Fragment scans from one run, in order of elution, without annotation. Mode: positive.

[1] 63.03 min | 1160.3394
1111.239 [999], 429.096 [714]
355.107 [585], 1125.417 [349]
503.138 [238], 341.015 [157]
280.989 [132], 445.093 [127]
577.202 [93], 325.013 [78]
1109.649 [56], 371.137 [55]
651.236 [53], 267.028 [53]
1095.347 [51]

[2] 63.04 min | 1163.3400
1114.211 [999], 1128.286 [268]
354.995 [172], 430.120 [156]
429.067 [149], 432.153 [134]
356.105 [118], 503.180 [99]
504.164 [94], 505.083 [91]
431.065 [81], 281.072 [75]
342.085 [68], 282.024 [59]
357.104 [52], 340.990 [51]
372.032 [49], 1127.468 [44]

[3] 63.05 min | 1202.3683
1143.994 [999], 774.754 [948]
1025.846 [857], 1122.733 [792]
711.578 [755], 1186.065 [740]
1187.173 [588], 652.750 [540]
341.103 [509], 1145.333 [502]
1168.403 [495], 525.372 [465]
429.379 [437], 895.752 [422]
1183.989 [420], 835.643 [413]
596.481 [406], 1139.091 [398]

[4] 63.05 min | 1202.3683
1184.099 [999], 1143.071 [343]
1185.381 [320], 1037.824 [311]
1114.100 [294], 1080.684 [269]
620.656 [220], 632.624 [214]
918.955 [197], 1085.110 [180]
764.611 [179], 782.785 [175]
324.963 [169], 624.507 [169]
636.440 [152], 1055.539 [149]
795.278 [147], 1139.291 [144]

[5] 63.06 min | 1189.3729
429.097 [999], 355.109 [935]
429.994 [669], 1113.240 [666]
503.190 [514], 356.084 [474]
357.045 [471], 281.123 [450]
431.135 [409], 341.040 [321]
505.123 [242], 1127.446 [207]
504.226 [202], 371.143 [185]
445.228 [161], 267.054 [111]
282.055 [107], 653.099 [103]

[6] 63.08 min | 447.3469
289.067 [999], 141.048 [682]
307.133 [279], 99.070 [136]
149.038 [50], 431.180 [46]

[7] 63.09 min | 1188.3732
428.992 [999], 355.037 [611]
1112.363 [582], 430.122 [468]
503.046 [325], 340.983 [284]
1111.358 [211], 1126.159 [210]
504.166 [203], 356.044 [167]
281.074 [136], 371.126 [119]
282.096 [90], 266.953 [90]
325.021 [86], 268.013 [78]
342.089 [74], 1171.171 [62]

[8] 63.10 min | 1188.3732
429.068 [999], 355.055 [764]
1111.260 [446], 503.108 [334]
341.095 [290], 1125.308 [243]
281.064 [205], 371.158 [177]
445.218 [83], 266.980 [71]
577.141 [63], 1170.120 [60]
651.294 [58], 415.072 [54]
1026.793 [47], 1095.115 [45]
741.243 [41]

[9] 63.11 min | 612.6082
264.242 [999], 264.883 [80]
366.384 [51]

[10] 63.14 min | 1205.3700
1188.045 [999], 563.131 [380]
1127.083 [327], 907.636 [322]
1150.079 [321], 804.610 [277]
355.106 [261], 736.798 [231]
725.586 [221], 1072.832 [184]
1015.492 [178], 700.978 [168]
555.857 [166], 869.696 [165]
543.481 [152], 839.797 [149]
1117.074 [147], 904.891 [145]

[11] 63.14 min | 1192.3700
431.152 [999], 1115.258 [939]
356.997 [833], 355.122 [725]
430.060 [623], 356.074 [466]
340.931 [457], 429.212 [439]
1129.378 [430], 371.167 [373]
505.151 [356], 266.970 [327]
343.082 [320], 504.139 [251]
445.138 [225], 433.117 [218]
1132.822 [205], 373.201 [194]

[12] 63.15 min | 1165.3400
1116.308 [999], 1130.522 [387]
431.121 [238], 357.148 [223]
1115.457 [208], 355.216 [183]
432.168 [152], 1147.188 [146]
505.237 [140], 506.225 [138]
358.150 [133], 504.133 [113]
343.041 [96], 430.152 [91]
1129.817 [90], 281.069 [90]
373.234 [88], 429.159 [84]

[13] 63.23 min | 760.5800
184.056 [999], 619.631 [418]
393.346 [115], 742.716 [94]
505.111 [85], 392.386 [84]
394.357 [61], 281.047 [55]
365.290 [49], 364.279 [45]
421.360 [42]

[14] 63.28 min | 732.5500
184.022 [999], 364.238 [544]
420.332 [376], 591.615 [200]
714.663 [192], 369.325 [172]
392.279 [140], 715.590 [98]
313.195 [51], 393.277 [50]
365.223 [40]

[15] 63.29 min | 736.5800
184.074 [999], 185.077 [258]
186.078 [112]

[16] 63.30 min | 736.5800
183.984 [999], 184.974 [268]
691.533 [167], 185.986 [113]
612.672 [54], 595.521 [44]

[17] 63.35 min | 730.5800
392.325 [999], 364.274 [679]
712.647 [316], 339.296 [228]
367.341 [219], 589.645 [51]
184.062 [51]

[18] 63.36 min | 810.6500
750.710 [999], 751.602 [958]
669.695 [209], 184.049 [63]
627.634 [60], 752.307 [48]

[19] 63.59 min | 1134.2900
355.069 [999], 285.011 [869]
359.030 [680], 1029.978 [557]
299.059 [474], 386.136 [465]
546.088 [460], 863.234 [458]
172.876 [454], 312.880 [418]
941.254 [417], 518.417 [412]
987.981 [405], 124.100 [404]
965.953 [398], 374.100 [396]
113.933 [391], 322.701 [362]

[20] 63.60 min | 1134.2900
357.043 [999], 373.059 [912]
447.174 [869], 371.042 [866]
355.062 [832], 431.036 [781]
356.054 [665], 372.171 [651]
446.125 [639], 445.110 [613]
429.099 [587], 340.971 [455]
280.998 [439], 342.988 [400]
266.931 [394], 449.119 [367]
430.084 [361], 342.018 [353]

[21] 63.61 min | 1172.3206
1137.242 [999], 1156.292 [721]
897.818 [616], 1155.324 [574]
1012.114 [551], 1129.929 [438]
906.385 [402], 1062.343 [402]
1088.726 [380], 406.341 [362]
957.814 [320], 1093.347 [307]
812.688 [304], 839.541 [304]
826.986 [289], 954.830 [282]
809.722 [277], 1113.893 [274]

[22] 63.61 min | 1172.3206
1155.159 [999], 1154.032 [949]
1010.823 [562], 1112.956 [359]
875.002 [328], 837.914 [324]
1129.009 [313], 834.807 [313]
803.125 [310], 1114.536 [302]
770.851 [293], 1156.063 [286]
969.957 [277], 564.581 [257]
415.170 [251], 567.352 [245]
1140.320 [242], 851.274 [239]

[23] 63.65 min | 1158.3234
355.131 [999], 445.061 [684]
996.947 [628], 1017.941 [617]
429.486 [550], 356.067 [488]
341.099 [487], 1142.183 [486]
1140.970 [441], 430.271 [301]
800.521 [277], 504.319 [254]
928.060 [240], 1100.036 [230]
1098.921 [229], 594.230 [228]
1085.003 [221], 297.140 [207]

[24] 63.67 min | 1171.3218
1125.913 [999], 1154.294 [320]
1111.861 [280], 1153.276 [264]
1047.377 [211], 836.842 [165]
1126.912 [153], 1090.051 [152]
897.655 [143], 837.784 [137]
531.436 [135], 1086.811 [113]
1112.845 [106], 808.596 [92]
770.641 [90], 1137.377 [90]
616.508 [89], 1072.019 [88]

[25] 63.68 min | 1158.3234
445.007 [999], 355.066 [729]
1140.098 [582], 996.867 [533]
267.033 [473], 429.128 [459]
371.131 [449], 1141.101 [360]
280.985 [287], 1097.861 [237]
503.184 [201], 1067.472 [200]
341.061 [183], 1099.152 [157]
519.120 [152], 1069.959 [148]
1007.834 [122], 1026.838 [116]

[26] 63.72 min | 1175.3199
1013.966 [999], 1157.362 [702]
1158.116 [666], 798.836 [607]
706.652 [476], 758.711 [474]
549.596 [461], 1063.469 [441]
1143.877 [432], 1009.825 [379]
1012.071 [359], 1140.192 [356]
1122.577 [346], 1072.738 [344]
921.817 [334], 901.291 [330]
875.826 [324], 602.638 [312]

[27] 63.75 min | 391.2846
279.115 [999], 148.939 [962]
113.105 [365], 260.965 [225]
166.970 [205], 373.314 [96]

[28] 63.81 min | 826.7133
184.007 [999], 809.761 [510]
686.680 [324], 768.637 [152]
769.547 [82], 767.678 [76]
809.150 [61], 647.814 [44]

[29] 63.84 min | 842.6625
184.037 [999], 657.655 [451]
757.650 [97], 783.768 [86]
784.700 [80], 824.911 [79]
782.741 [44], 656.655 [41]

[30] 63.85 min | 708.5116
551.329 [999], 495.266 [757]
607.392 [578], 184.073 [279]
663.454 [111], 185.077 [71]
439.204 [59]

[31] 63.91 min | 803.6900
184.007 [999], 662.677 [493]
785.744 [234], 185.002 [195]
760.584 [157], 803.692 [155]
759.515 [99], 784.746 [69]
185.973 [68], 661.685 [50]
744.610 [49], 679.632 [43]

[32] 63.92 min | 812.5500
752.682 [999], 753.623 [799]
627.606 [335], 184.041 [181]
629.623 [64], 628.643 [49]
751.787 [46], 671.708 [46]

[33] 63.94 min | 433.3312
289.053 [999], 275.079 [885]
141.073 [660], 127.063 [586]
320.870 [524], 322.881 [382]
293.107 [327], 85.097 [294]
307.159 [273], 148.965 [202]
99.077 [175], 415.352 [148]
416.228 [105], 424.881 [56]
318.905 [50], 210.899 [46]
345.068 [44]

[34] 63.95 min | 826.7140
685.638 [999], 767.647 [466]
808.802 [435], 766.652 [354]
184.013 [264], 783.629 [124]
641.628 [112], 768.669 [80]
646.772 [78], 808.005 [59]
765.726 [41], 809.725 [40]

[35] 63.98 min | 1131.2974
356.163 [999], 371.160 [922]
357.049 [699], 355.034 [664]
447.072 [599], 430.258 [551]
341.099 [544], 446.214 [522]
431.225 [489], 373.234 [428]
445.267 [425], 448.270 [373]
342.053 [359], 267.067 [336]
372.153 [329], 281.075 [325]
429.238 [274], 358.137 [233]

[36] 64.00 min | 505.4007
487.431 [999], 460.348 [345]
281.093 [154], 496.863 [142]
445.525 [132], 283.069 [128]
447.246 [123], 417.097 [103]
488.427 [101], 461.384 [92]
459.720 [92], 403.655 [79]
375.201 [65], 349.320 [61]
431.240 [56], 442.422 [56]
379.317 [56], 448.302 [55]

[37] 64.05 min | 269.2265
213.121 [999], 251.158 [590]
199.096 [396], 189.125 [393]
175.114 [383], 173.087 [310]
227.222 [276], 177.127 [270]
93.028 [250], 159.074 [234]
187.132 [227], 233.169 [188]
147.135 [162], 109.057 [161]
119.015 [159], 185.169 [143]
161.124 [131], 163.121 [126]

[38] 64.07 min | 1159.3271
999.030 [999], 341.071 [572]
356.012 [569], 355.059 [484]
372.165 [404], 1143.040 [402]
520.047 [309], 798.730 [291]
809.555 [265], 1126.098 [251]
281.087 [245], 997.758 [242]
429.110 [232], 357.143 [228]
551.282 [220], 846.688 [220]
374.113 [203], 1124.951 [194]

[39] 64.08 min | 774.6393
183.972 [999], 633.641 [988]
756.668 [159], 731.488 [151]
774.639 [148], 390.280 [86]
650.716 [53]

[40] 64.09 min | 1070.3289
371.069 [999], 445.081 [663]
1053.061 [629], 341.006 [613]
429.134 [608], 355.024 [564]
372.054 [553], 430.118 [405]
446.126 [362], 281.030 [357]
519.163 [306], 1054.024 [290]
281.985 [234], 266.983 [203]
520.333 [181], 356.083 [173]
342.046 [165], 1034.880 [140]

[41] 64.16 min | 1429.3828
1110.432 [999], 523.363 [504]
1173.327 [444], 577.822 [435]
1090.620 [397], 1247.226 [360]
1412.352 [344], 638.111 [332]
1413.046 [313], 1024.116 [309]
1274.081 [305], 1258.296 [286]
1270.478 [282], 796.782 [206]
681.602 [192], 1065.859 [191]
1376.281 [166], 786.855 [162]

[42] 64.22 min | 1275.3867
1258.207 [999], 968.865 [818]
968.100 [402], 1241.005 [343]
1023.052 [333], 1223.047 [282]
877.825 [275], 1217.318 [264]
969.869 [262], 601.689 [257]
1044.139 [250], 1215.239 [236]
1246.211 [232], 1239.515 [222]
1033.131 [193], 955.543 [184]
807.871 [174], 711.785 [174]

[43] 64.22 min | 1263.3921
355.028 [999], 1187.506 [578]
356.097 [489], 769.576 [377]
503.094 [372], 770.684 [305]
430.161 [289], 1215.370 [248]
1201.409 [236], 280.922 [222]
429.006 [220], 928.396 [204]
343.088 [202], 324.931 [195]
342.103 [192], 428.290 [191]
505.203 [176], 837.465 [176]

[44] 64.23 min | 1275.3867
968.867 [999], 1257.772 [545]
724.946 [167], 1191.064 [154]
984.506 [146], 1240.190 [146]
1091.854 [144], 1176.220 [141]
1159.520 [138], 890.704 [137]
1143.997 [135], 1024.083 [117]
1054.499 [111], 1012.143 [109]
1175.454 [108], 1232.037 [108]
1126.891 [101], 995.134 [101]

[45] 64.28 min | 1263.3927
355.139 [999], 1245.159 [983]
1186.198 [968], 429.202 [834]
325.044 [825], 1200.442 [576]
282.044 [543], 928.130 [533]
504.146 [519], 430.109 [491]
503.203 [491], 341.062 [484]
356.138 [420], 266.957 [387]
1245.940 [367], 326.008 [355]
873.806 [325], 1063.786 [314]

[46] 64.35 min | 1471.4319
873.544 [999], 599.481 [226]
855.309 [126], 874.647 [116]
897.579 [110], 1359.601 [62]
872.421 [58], 1416.080 [57]

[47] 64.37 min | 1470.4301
851.605 [999], 897.595 [877]
869.519 [836], 847.662 [522]
1411.097 [498], 871.383 [417]
853.553 [363], 735.863 [337]
895.544 [304], 1101.809 [291]
573.637 [282], 1438.506 [277]
870.651 [262], 875.600 [261]
1407.541 [226], 736.808 [217]
879.476 [155], 898.571 [131]

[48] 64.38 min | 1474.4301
875.509 [999], 873.636 [988]
599.668 [385], 601.689 [276]
874.560 [179], 857.494 [136]
855.612 [71], 847.623 [68]
1456.350 [55], 899.746 [49]
849.628 [44], 600.469 [43]

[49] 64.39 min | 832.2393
355.071 [999], 299.062 [466]
221.085 [405], 149.045 [332]
281.052 [330], 285.010 [265]
359.029 [264], 415.038 [216]
239.095 [216], 225.043 [193]
341.019 [159], 344.977 [110]
400.985 [90], 184.073 [79]
167.056 [75], 418.997 [52]
429.090 [52]

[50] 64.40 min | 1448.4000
1184.495 [999], 1298.583 [878]
1157.808 [677], 355.064 [483]
1374.593 [467], 1183.654 [451]
516.749 [437], 532.133 [420]
587.645 [420], 718.443 [419]
1161.082 [412], 260.743 [411]
134.086 [410], 233.160 [410]
625.467 [410], 575.749 [409]
640.462 [405], 1067.256 [402]

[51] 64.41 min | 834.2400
355.070 [999], 357.068 [715]
221.085 [667], 149.045 [613]
299.062 [591], 356.071 [506]
281.052 [455], 285.010 [371]
184.073 [304], 239.095 [296]
225.043 [280], 359.029 [275]
301.059 [212], 300.063 [207]
415.037 [185], 417.035 [182]
341.018 [173], 283.049 [172]

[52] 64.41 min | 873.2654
184.073 [999], 274.966 [182]
146.982 [145], 575.523 [86]
827.749 [76], 753.490 [71]
475.053 [68], 425.106 [66]
623.014 [66], 701.370 [63]
576.675 [60], 387.035 [60]
529.088 [59], 864.437 [59]

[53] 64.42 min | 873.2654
813.731 [999], 599.534 [669]
814.731 [558], 854.903 [395]
855.793 [373], 687.751 [271]
829.728 [235], 812.758 [184]
732.665 [151], 184.067 [137]
827.926 [112], 731.872 [89]
785.694 [84], 690.705 [80]
810.844 [78], 830.731 [75]
689.783 [74], 600.597 [68]

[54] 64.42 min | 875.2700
733.712 [999], 831.606 [977]
734.640 [486], 832.618 [446]
601.596 [101], 857.853 [94]
751.756 [54], 600.640 [53]
816.731 [51], 184.052 [50]
856.834 [47]

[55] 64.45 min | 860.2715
801.518 [999], 841.843 [468]
675.685 [450], 772.589 [444]
674.607 [440], 773.614 [391]
800.394 [384], 355.086 [333]
842.846 [332], 816.789 [222]
652.598 [194], 653.461 [180]
673.806 [162], 817.722 [150]
208.015 [139], 184.022 [132]
503.132 [112], 677.620 [109]

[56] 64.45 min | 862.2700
184.073 [999], 207.998 [967]
678.620 [311], 146.982 [220]
182.898 [177], 706.471 [173]
98.963 [171], 463.944 [170]
621.111 [168], 725.101 [166]
526.876 [164], 293.957 [164]
787.432 [162], 430.835 [158]
214.750 [154], 427.370 [150]
97.113 [149], 499.600 [142]

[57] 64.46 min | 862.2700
802.672 [999], 803.687 [654]
843.945 [274], 775.636 [256]
677.678 [200], 655.772 [189]
207.973 [149], 676.595 [125]
844.808 [124], 184.045 [102]
355.084 [96], 845.653 [88]
816.746 [77], 774.708 [67]
679.716 [64], 780.817 [62]
804.579 [55], 808.974 [55]

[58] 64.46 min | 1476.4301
876.618 [999], 874.621 [840]
875.607 [643], 599.563 [267]
601.653 [236], 600.613 [236]
877.375 [227], 603.642 [211]
873.662 [210], 734.765 [92]
602.670 [92], 902.650 [90]
611.505 [84], 1282.306 [77]
901.599 [49], 899.651 [48]
624.700 [46]

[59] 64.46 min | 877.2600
735.706 [999], 736.690 [907]
833.705 [251], 859.789 [172]
737.389 [99], 858.960 [93]
734.857 [70], 813.808 [66]
184.106 [63], 818.792 [44]
800.724 [42], 795.932 [41]

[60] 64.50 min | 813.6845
184.028 [999], 796.750 [180]
184.967 [134], 795.724 [75]
754.642 [70], 629.604 [57]
755.645 [42]

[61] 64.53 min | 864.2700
805.625 [999], 804.630 [225]
681.674 [212], 184.082 [92]
846.767 [75], 679.547 [62]
806.587 [58], 776.537 [54]
845.923 [52], 208.018 [49]
678.581 [48], 782.863 [43]

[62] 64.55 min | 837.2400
653.605 [999], 357.068 [567]
654.614 [559], 358.068 [475]
777.597 [353], 356.071 [351]
149.045 [335], 221.084 [308]
301.059 [267], 146.982 [249]
223.081 [228], 355.070 [216]
778.607 [215], 359.065 [210]
283.049 [200], 299.062 [195]
184.074 [170], 300.063 [156]

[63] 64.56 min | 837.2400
777.672 [999], 778.659 [714]
357.054 [488], 358.049 [413]
356.077 [318], 359.041 [235]
355.084 [206], 652.622 [155]
283.017 [115], 281.017 [101]
506.146 [87], 651.603 [84]
282.009 [80], 360.069 [69]
508.226 [68], 432.098 [66]
776.686 [66], 507.139 [65]

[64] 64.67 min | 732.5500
184.031 [999], 364.267 [175]
591.632 [106], 420.337 [103]
714.753 [97], 369.351 [57]
392.358 [54]

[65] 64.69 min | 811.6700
752.626 [999], 751.625 [568]
183.982 [286], 670.665 [103]
793.728 [84], 628.665 [59]

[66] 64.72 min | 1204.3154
445.192 [999], 371.131 [651]
340.999 [539], 281.090 [498]
430.148 [498], 355.145 [483]
372.109 [449], 520.247 [424]
503.081 [359], 429.213 [359]
342.019 [331], 668.231 [304]
1187.180 [297], 356.297 [290]
1148.245 [256], 795.233 [183]
786.547 [178], 504.070 [163]

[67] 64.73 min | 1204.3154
371.165 [999], 445.158 [898]
355.125 [788], 429.150 [569]
341.008 [509], 1186.302 [424]
281.067 [378], 267.047 [327]
519.268 [249], 324.976 [239]
327.100 [152], 1186.993 [137]
1072.301 [124], 251.171 [106]
577.292 [103], 503.053 [103]
317.234 [91], 366.404 [88]

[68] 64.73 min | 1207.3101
371.256 [999], 1189.161 [657]
341.021 [387], 373.287 [342]
519.104 [313], 521.178 [291]
430.090 [287], 445.270 [278]
385.450 [276], 355.158 [272]
429.282 [268], 446.199 [260]
356.211 [258], 374.118 [174]
275.149 [167], 372.261 [163]
1171.245 [162], 431.149 [161]

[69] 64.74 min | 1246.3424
1230.035 [999], 1230.647 [839]
888.986 [619], 1105.056 [514]
1106.529 [479], 825.864 [468]
807.528 [403], 1173.146 [401]
1092.133 [379], 1229.305 [338]
1117.362 [337], 1217.802 [329]
1004.159 [327], 908.048 [305]
940.854 [297], 511.151 [286]
339.883 [263], 1050.945 [262]

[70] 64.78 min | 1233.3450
1216.365 [999], 429.124 [874]
725.795 [813], 519.164 [769]
1215.057 [684], 524.427 [652]
1039.127 [619], 1004.990 [472]
651.527 [466], 324.846 [462]
615.082 [459], 879.525 [451]
341.053 [441], 994.964 [391]
503.369 [368], 733.271 [366]
828.746 [364], 446.065 [339]

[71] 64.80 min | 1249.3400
1249.345 [999], 1219.247 [429]
789.968 [307], 904.794 [295]
1145.107 [292], 1158.845 [292]
1027.885 [271], 1091.998 [248]
1189.129 [236], 1043.230 [230]
1230.962 [229], 594.307 [216]
1087.591 [210], 698.140 [208]
981.640 [178], 890.486 [172]
1107.075 [170], 1102.241 [166]

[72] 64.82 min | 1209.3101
1157.869 [999], 1184.589 [785]
506.863 [407], 845.804 [400]
725.283 [382], 678.336 [359]
660.380 [359], 1043.921 [354]
825.594 [350], 1017.530 [349]
1079.529 [343], 184.885 [331]
590.003 [330], 959.926 [322]
325.053 [318], 260.180 [315]

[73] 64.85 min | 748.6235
184.023 [999], 364.249 [197]
607.604 [120], 385.240 [87]
748.631 [59], 730.620 [58]

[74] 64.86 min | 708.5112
663.504 [999], 603.627 [155]
407.365 [153], 411.388 [130]
607.458 [41]

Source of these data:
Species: Mus musculus
Acquired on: LTQ Orbitrap Velos
Study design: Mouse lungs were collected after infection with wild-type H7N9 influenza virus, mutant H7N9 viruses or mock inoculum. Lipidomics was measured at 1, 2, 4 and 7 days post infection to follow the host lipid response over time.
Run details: material: lung; time: 4 days; method: lipidomics LC-MS/MS positive mode, LTQ Orbitrap Velos
Data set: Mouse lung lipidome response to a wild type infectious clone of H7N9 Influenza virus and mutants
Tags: omics, lipidomics, H7N9
Accession: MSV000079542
